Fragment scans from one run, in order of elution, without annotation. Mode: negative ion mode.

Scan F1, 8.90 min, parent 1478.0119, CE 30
strong (>30%): 279.233 152.995 78.958 281.249
medium (5-30%): 415.227 307.264 1478.018 305.248 723.500 697.480 309.281 433.236 417.242 725.510
weak (<5%): 695.466 96.969 304.227 279.197 304.268

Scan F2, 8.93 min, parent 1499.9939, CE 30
strong (>30%): 279.233 281.249 152.995
medium (5-30%): 304.264 305.250 1499.980 304.223 78.958 307.263 712.907 339.315 154.073 1111.172 792.708 106.956 598.400 126.077 108.889

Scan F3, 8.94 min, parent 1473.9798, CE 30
strong (>30%): 279.233 304.240 281.249
medium (5-30%): 1473.959 152.995 859.053 551.966

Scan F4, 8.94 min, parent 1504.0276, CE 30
strong (>30%): 279.233 152.995 304.234
medium (5-30%): 711.497 281.248 167.864 824.806 1200.680 305.245 78.958 75.302

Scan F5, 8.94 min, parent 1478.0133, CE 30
strong (>30%): 279.233 281.249 152.995 78.958
medium (5-30%): 305.249 304.251 307.263 697.477 1477.993 415.227 723.492
weak (<5%): 417.239 253.216 416.947 779.127 96.968 197.990 135.014

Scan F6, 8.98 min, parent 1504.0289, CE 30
strong (>30%): 279.234 152.995 78.958 304.243
medium (5-30%): 281.248 333.281 307.265 305.250 525.005 611.877 87.770 180.077 217.274
weak (<5%): 102.588

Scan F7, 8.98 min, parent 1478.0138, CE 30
strong (>30%): 279.234 152.995 281.249 78.958 304.238
medium (5-30%): 280.236 307.263 712.598 936.561 170.014 941.244 813.575 147.118

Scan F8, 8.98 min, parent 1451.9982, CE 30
strong (>30%): 279.232 281.248 152.996 78.958 304.246
medium (5-30%): 448.538 1399.097 663.102 711.568 550.664

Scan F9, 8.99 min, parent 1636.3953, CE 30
strong (>30%): 304.254
medium (5-30%): 374.099 485.980 107.653 104.314 642.108 249.865 70.313 198.755 89.608

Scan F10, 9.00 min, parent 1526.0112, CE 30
strong (>30%): 279.234 304.263
medium (5-30%): 1325.692 1167.121 768.430 520.688 149.352 152.996

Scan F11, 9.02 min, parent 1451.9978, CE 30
strong (>30%): 279.235 152.995 281.250
medium (5-30%): 304.226 78.958 711.489 255.232 697.484 299.236 1067.201 389.280 150.815 279.265

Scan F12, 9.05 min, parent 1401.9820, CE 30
strong (>30%): 281.250 255.234 304.245 152.995
medium (5-30%): 78.958 253.218 712.045 100.872 508.107

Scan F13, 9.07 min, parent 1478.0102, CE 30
strong (>30%): 281.248 152.995 279.233 304.259
medium (5-30%): 78.958 1062.007 282.251 231.901 1121.434

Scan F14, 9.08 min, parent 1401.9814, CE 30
strong (>30%): 255.233 281.249 152.995 304.241 78.958
medium (5-30%): 253.218 279.233 712.616 417.237 892.011 119.041

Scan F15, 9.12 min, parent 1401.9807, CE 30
strong (>30%): 255.234 281.248 304.237 152.995
medium (5-30%): 78.958 711.525 409.232 457.924 872.623 72.959

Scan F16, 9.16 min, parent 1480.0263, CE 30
strong (>30%): 279.233 281.248 152.995 78.958
medium (5-30%): 415.227 309.282 304.230 304.270 307.265 1480.013 725.520 711.552 1080.296 556.789 252.991 177.795

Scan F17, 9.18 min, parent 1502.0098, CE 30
strong (>30%): 279.233 281.249 304.227 152.995
medium (5-30%): 950.542 139.363 72.934 91.518 79.720 78.958

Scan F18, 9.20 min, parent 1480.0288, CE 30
strong (>30%): 279.233 281.248 152.995 78.958
medium (5-30%): 309.280 307.265 304.232 697.471 725.509 415.226 699.502 304.270 1480.018 562.083 1095.046 177.976 1091.441 1102.280
weak (<5%): 135.897 146.024 269.123

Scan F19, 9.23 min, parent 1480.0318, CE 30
strong (>30%): 281.249 152.995 279.233 78.958 304.230
medium (5-30%): 307.264 309.280 712.702 712.935 206.223 402.412 246.058 509.168

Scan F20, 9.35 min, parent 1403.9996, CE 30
strong (>30%): 255.233 281.248 152.995
medium (5-30%): 78.958 304.252 673.484 391.228 1207.091 294.042 406.930
weak (<5%): 269.712

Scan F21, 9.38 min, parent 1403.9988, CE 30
strong (>30%): 255.233 281.249 152.995 78.958
medium (5-30%): 673.478 304.252 1403.995 391.225 417.241 409.235
weak (<5%): 712.440 307.106 1392.101 96.969 760.891 206.143 71.909

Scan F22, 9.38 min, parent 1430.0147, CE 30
strong (>30%): 281.248 255.233 78.958 152.995
medium (5-30%): 304.259 699.508 711.603 604.853 417.239 716.818 1086.151 995.745

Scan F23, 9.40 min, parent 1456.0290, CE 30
strong (>30%): 281.249 304.252 152.995
medium (5-30%): 78.958 417.244 699.502 901.813 296.326 103.875

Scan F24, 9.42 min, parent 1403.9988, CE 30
strong (>30%): 255.233 281.249 152.995 673.478
medium (5-30%): 304.259 78.958 1403.994 391.224 1162.689 528.702 409.241 153.174 223.936

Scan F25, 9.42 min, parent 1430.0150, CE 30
strong (>30%): 281.248 152.995 255.233 304.240 78.958
medium (5-30%): 1430.004 673.479 1037.094 375.199 417.243 548.100 168.055 126.070 82.032

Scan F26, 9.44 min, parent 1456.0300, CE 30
strong (>30%): 281.249 152.995
medium (5-30%): 78.958 699.497 304.259 417.247 283.264 1456.025
weak (<5%): 279.233 994.877 823.709 370.741 170.893

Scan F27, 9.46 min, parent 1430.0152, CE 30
strong (>30%): 281.249 152.995 255.233
medium (5-30%): 304.225 78.958 702.418 417.241 699.499 233.166 512.229 393.227

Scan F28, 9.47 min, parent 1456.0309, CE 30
strong (>30%): 281.248 304.237 152.994
medium (5-30%): 78.958 699.497 279.233 745.836 128.923 203.871

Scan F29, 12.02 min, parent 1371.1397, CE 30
strong (>30%): 1239.029 304.233
medium (5-30%): 859.165 304.268 131.088 1011.688 74.888 233.226 257.735 85.945

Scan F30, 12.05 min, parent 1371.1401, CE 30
strong (>30%): 1239.038 304.257
medium (5-30%): 131.089 170.174 304.221 728.112 441.374 308.089

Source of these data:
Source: Homo sapiens
MS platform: Thermo Q Exactive HF hybrid Orbitrap
This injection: material: iPSC-derived cardiomyocytes; genotype: HADHA mutant; treatment: fatty acid supplementation; time: 6 days; mass range: highmz; method: reversed phase C18, negative mode
Title: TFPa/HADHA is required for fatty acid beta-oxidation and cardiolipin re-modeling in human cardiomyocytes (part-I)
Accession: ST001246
